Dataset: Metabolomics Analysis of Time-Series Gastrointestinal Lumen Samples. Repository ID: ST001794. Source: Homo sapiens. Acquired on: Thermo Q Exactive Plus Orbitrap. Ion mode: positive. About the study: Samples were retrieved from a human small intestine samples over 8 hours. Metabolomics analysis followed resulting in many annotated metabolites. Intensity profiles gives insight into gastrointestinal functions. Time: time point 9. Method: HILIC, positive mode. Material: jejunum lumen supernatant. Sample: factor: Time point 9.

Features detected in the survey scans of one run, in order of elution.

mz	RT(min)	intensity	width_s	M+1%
413.215	9.57	3.4e5	2	-
127.039	9.57	1.9e5	2	-
263.088	9.58	2.0e5	3	-
679.290	9.58	1.9e5	2	-
118.065	9.59	2.1e6	7	-
180.151	9.59	2.2e5	3	-
72.081	9.60	2.3e6	1	-
111.092	9.60	1.9e6	4	-
176.117	9.60	1.8e6	7	-
130.098	9.60	6.5e5	6	-
183.161	9.60	4.5e5	4	-
70.065	9.60	4.4e5	8	-
355.269	9.60	2.8e5	2	-
292.199	9.60	2.3e5	4	-
356.276	9.60	1.5e6	3	12
158.093	9.60	4.3e5	6	-
197.102	9.61	1.0e6	4	-
371.214	9.61	8.3e5	3	14
114.092	9.61	6.0e5	15	-
116.071	9.61	4.6e5	6	-
378.258	9.61	3.8e5	3	-
204.146	9.61	2.2e5	4	-
77.039	9.62	1.7e6	16	-
220.094	9.63	3.6e5	2	-
96.081	9.63	3.5e5	206	-
111.092	9.63	2.0e6	11	-
90.092	9.63	1.6e6	4	-
523.207	9.63	2.9e5	3	-
116.107	9.64	8.9e5	18	-
339.665	9.64	3.8e5	4	37
294.162	9.64	2.7e5	4	-
411.747	9.64	2.3e5	3	-
195.123	9.64	2.1e5	157	-
175.075	9.65	3.7e5	5	-
246.182	9.65	2.9e5	3	-
247.105	9.65	2.4e5	2	-
315.203	9.65	1.9e5	6	-
118.065	9.66	2.1e6	7	-
213.099	9.66	1.4e6	5	-
272.173	9.66	1.1e6	5	-
